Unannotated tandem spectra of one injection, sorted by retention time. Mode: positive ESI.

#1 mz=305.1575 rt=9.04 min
strong (>30%): 305.1572
medium (5-30%): 115.0765 226.9634 234.9607 244.1689 283.8672 303.1447 303.1906 303.3007

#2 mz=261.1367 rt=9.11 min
strong (>30%): 206.1239 242.0980 243.1137 245.1580

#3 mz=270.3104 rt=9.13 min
strong (>30%): 97.0622 102.0646 123.9639 169.1926

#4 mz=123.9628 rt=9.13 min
strong (>30%): 123.9628
weak (<5%): 82.9394 83.0558 121.9692

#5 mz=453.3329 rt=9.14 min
strong (>30%): 98.9829 187.0349 453.3308
medium (5-30%): 175.1322 253.0659 267.1717 284.2794 312.1189 426.7975 428.9146

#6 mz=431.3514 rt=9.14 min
strong (>30%): 98.9834 429.2790 431.3552
medium (5-30%): 113.1274 133.9848 165.0885 167.0648 207.0972 267.1783 429.3277

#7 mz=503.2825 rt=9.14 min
strong (>30%): 503.2827
medium (5-30%): 225.0106 234.9725 266.2004 294.9999 423.1747 457.2671 458.2739 501.3284 501.3844

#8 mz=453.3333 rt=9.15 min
strong (>30%): 187.0342 453.3302
medium (5-30%): 98.9827 284.8203 451.2495
weak (<5%): 123.0807 188.0384 284.7806 436.4461 451.3690

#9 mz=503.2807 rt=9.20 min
strong (>30%): 501.3743 503.2827
medium (5-30%): 97.0572 133.9819 222.1362 285.8081 415.2416 457.2686 500.3076 501.3337

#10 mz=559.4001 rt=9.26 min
strong (>30%): 87.0426 124.0846 190.9005 393.1451 400.8255 513.3469 515.3182 516.3317 556.3857 557.3581

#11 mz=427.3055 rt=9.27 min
strong (>30%): 427.3024
medium (5-30%): 89.0612 158.0882 178.9576 425.2505
weak (<5%): 90.9732 144.0347 215.1064 291.2230 335.2576

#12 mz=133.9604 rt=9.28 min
strong (>30%): 123.9627
medium (5-30%): 121.9675 133.9584
weak (<5%): 80.0600 100.9478 115.9641 117.0871 122.9666

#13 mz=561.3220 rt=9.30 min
strong (>30%): 282.2823 310.3104 559.3840 561.3259
medium (5-30%): 125.0938 281.2935 283.2839 295.2153 327.3419 559.5129

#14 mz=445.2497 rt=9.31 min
strong (>30%): 399.2317 443.2918 443.3348
medium (5-30%): 99.0422 167.0634 193.0473 265.2175 295.1944 341.1978 429.3233

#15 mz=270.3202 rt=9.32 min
strong (>30%): 113.1322 170.1125

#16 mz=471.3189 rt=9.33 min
strong (>30%): 106.0668 303.1146 372.1611 468.3434 468.4167 469.2123 469.3161 469.4465
medium (5-30%): 192.8900 303.8264

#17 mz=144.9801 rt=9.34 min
strong (>30%): 121.9649 144.9807
medium (5-30%): 131.9604
weak (<5%): 123.9638

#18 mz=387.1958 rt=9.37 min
strong (>30%): 387.1998
medium (5-30%): 241.1273 259.1407 283.1443 323.1412 341.1953 369.0327 372.2498 385.2550 385.2799

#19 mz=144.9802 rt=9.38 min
strong (>30%): 121.9648 131.9601 144.9808
weak (<5%): 122.9681 123.9631

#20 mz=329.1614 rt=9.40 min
strong (>30%): 329.1566
medium (5-30%): 148.1100 196.1383 240.8759 283.1654 284.8234 327.2047 327.2397 327.2738 327.3535

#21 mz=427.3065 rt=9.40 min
strong (>30%): 427.3067
medium (5-30%): 90.9756 175.1455 190.8691 198.9984 239.1845 245.0994 330.2049 425.2213 425.4509

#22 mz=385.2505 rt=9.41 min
strong (>30%): 383.2717
medium (5-30%): 87.0411 95.0892 111.0777 238.9826 283.1709 313.0918 338.3433 339.3458 341.1971

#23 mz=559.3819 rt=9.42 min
strong (>30%): 559.3819
medium (5-30%): 158.0196 225.0601 260.8338 302.0710 342.7268 457.2805 478.9558 538.5327 557.4039

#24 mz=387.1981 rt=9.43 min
strong (>30%): 387.1976
medium (5-30%): 385.2513 385.2809
weak (<5%): 80.9439 95.0854 184.8901 205.1831 222.9769 251.0052 350.0562

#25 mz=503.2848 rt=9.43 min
strong (>30%): 503.2859
medium (5-30%): 123.0491 279.2588 311.1793 335.1242 380.1484 457.2689 458.2839 501.2983 501.3567

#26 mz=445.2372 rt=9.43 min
strong (>30%): 443.3282 445.2397
medium (5-30%): 80.9453 89.0620 107.9665 175.0372 178.9874 216.9255 399.2511 401.2396

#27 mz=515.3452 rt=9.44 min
strong (>30%): 84.0414 89.0648 98.9832 134.0912 290.8205 347.2035 512.2897 512.5031 513.3936 513.4284

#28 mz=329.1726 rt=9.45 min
strong (>30%): 90.9752 131.0901 158.9297 162.9050 213.1028 232.9619 281.9043 283.1509 300.7914 327.2104

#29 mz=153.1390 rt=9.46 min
strong (>30%): 153.1378
medium (5-30%): 86.0599
weak (<5%): 125.1020

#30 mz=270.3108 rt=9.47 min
strong (>30%): 97.1067 130.1584 134.0889 143.8385 155.1419 156.9173 167.0832 171.0396 195.0926 226.2561

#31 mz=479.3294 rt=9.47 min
strong (>30%): 98.9833 209.1980 267.1715 315.8253 381.2241
medium (5-30%): 124.9370 365.0983 379.2826 419.2370 476.7848

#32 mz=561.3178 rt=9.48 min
strong (>30%): 559.3817 561.3216
medium (5-30%): 87.0441 158.9613 282.2799 310.3050 479.3239 515.3211 559.1144 559.5214

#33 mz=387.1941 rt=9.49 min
strong (>30%): 387.1966
medium (5-30%): 80.9472 216.9236 295.1802 341.1951 385.2612
weak (<5%): 120.0769 168.8667 183.0599 371.2215

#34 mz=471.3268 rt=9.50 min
strong (>30%): 471.3285
medium (5-30%): 89.0596 469.3884
weak (<5%): 145.8195 184.8904 268.1556 353.2856 391.1991 427.6845 468.4245

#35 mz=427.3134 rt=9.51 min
strong (>30%): 90.9792 117.0700 123.9404 135.1196 173.1323 180.8717 190.9010 336.3249 424.4594 425.2794

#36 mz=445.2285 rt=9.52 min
strong (>30%): 399.2323 443.3269
medium (5-30%): 118.0935 147.0799 148.9363 175.1086 275.0572 371.2339 386.8953 400.7181

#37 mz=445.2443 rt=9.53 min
strong (>30%): 443.3341 445.2440
medium (5-30%): 189.1289 201.0296 277.0659 362.2294 399.2364 401.2450 433.3464
weak (<5%): 127.0374

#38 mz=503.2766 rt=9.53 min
strong (>30%): 503.2835
medium (5-30%): 87.0443 140.0480 187.0956 199.0959 241.1111 306.2552 432.9410 457.2688 464.9848

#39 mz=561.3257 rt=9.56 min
strong (>30%): 559.3797 559.5143 561.3254
medium (5-30%): 87.0430 282.2826 310.3111 479.3217 515.3130 552.2151 559.1522

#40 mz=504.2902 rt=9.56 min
strong (>30%): 504.2876
medium (5-30%): 282.7850 283.1632 339.0853 429.2717 457.2772 458.2697 501.2693 501.3171 502.3938

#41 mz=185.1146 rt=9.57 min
strong (>30%): 185.1137
medium (5-30%): 117.9775
weak (<5%): 125.1316

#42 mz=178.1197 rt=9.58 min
strong (>30%): 178.1236
medium (5-30%): 119.0453
weak (<5%): 120.0492

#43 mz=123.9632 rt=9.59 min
strong (>30%): 123.9627
weak (<5%): 83.0552 110.9435 121.9676

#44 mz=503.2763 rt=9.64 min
strong (>30%): 503.2823
medium (5-30%): 219.0500 339.1988 400.2326 421.1169 457.2589 458.2997 473.6890 501.3396 501.3722

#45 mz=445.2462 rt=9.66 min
strong (>30%): 443.3308 445.2417
medium (5-30%): 90.9742 92.9477 107.9641 179.1403 318.0344 399.2342 404.9715 443.2122

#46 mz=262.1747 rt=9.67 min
strong (>30%): 119.0863 144.0526 203.0111

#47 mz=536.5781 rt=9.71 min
strong (>30%): 282.2769 536.5821
medium (5-30%): 216.7936 284.2898 299.3084 300.3079 367.9579 479.3313 512.6562 533.4940

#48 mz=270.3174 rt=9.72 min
strong (>30%): 270.3148
weak (<5%): 85.0989 132.9878 201.0570 211.2373 217.1585 228.8795 250.9810 252.0820

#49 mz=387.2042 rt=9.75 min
strong (>30%): 385.2593
medium (5-30%): 90.0169 120.9809 168.0151 218.9132 224.0764 284.1515 285.9571 341.1772 342.1982

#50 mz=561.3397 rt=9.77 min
strong (>30%): 559.3793 559.5208
medium (5-30%): 135.0000 215.1342 245.1543 282.2828 310.3048 479.3007 515.3177 559.6339

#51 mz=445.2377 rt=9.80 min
strong (>30%): 443.3013 443.3402 445.2410
medium (5-30%): 87.0458 138.9107 257.0034 353.2236 399.2372 423.8872 442.3612

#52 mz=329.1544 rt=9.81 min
strong (>30%): 329.1572
medium (5-30%): 90.9724 182.8583 194.1494 222.1205 239.8682 283.1480 284.3143 326.9973 327.2363

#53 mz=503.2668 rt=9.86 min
strong (>30%): 81.0312 146.9102 178.0089 212.9962 418.9664 438.1880 457.2874 487.2751 501.3315 501.3698

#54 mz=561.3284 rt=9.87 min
strong (>30%): 559.3746 559.5202 561.3212
medium (5-30%): 184.8883 310.3109 558.3566 559.3044
weak (<5%): 457.2704 515.3217 559.2515

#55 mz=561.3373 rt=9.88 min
strong (>30%): 559.3782 559.5203
medium (5-30%): 226.9508 457.2917 515.3226
weak (<5%): 310.3075 411.2448 516.3253 518.9900 559.0840

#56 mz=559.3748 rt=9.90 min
strong (>30%): 559.3770
medium (5-30%): 80.9480 87.0434 163.0019 183.0574 314.9959 514.9935 515.3119 516.0198 557.3884

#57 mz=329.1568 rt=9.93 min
strong (>30%): 329.1537
medium (5-30%): 80.9477 91.9833 158.9566 191.9147 268.2653 283.1525 304.9966 327.2099 327.2531

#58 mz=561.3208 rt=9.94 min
strong (>30%): 559.3823 559.5203 561.3250
medium (5-30%): 282.2752 399.2345 469.3100 487.3469 515.3016 543.5627
weak (<5%): 507.8947

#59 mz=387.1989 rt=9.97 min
strong (>30%): 385.2560 387.1987
medium (5-30%): 184.8902 216.9205 272.1581 299.1484 301.1356 341.1974 353.0999 385.2953

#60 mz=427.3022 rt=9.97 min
strong (>30%): 427.3046
medium (5-30%): 90.9783 107.9649 163.0864 226.9620 272.9625 381.2699 425.2702 425.3291 425.4437

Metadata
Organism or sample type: Homo sapiens
Instrument: maXis impact HD
Run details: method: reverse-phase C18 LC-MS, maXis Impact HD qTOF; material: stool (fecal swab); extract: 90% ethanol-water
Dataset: American Gut Phase 1 - Metabolomics
Repository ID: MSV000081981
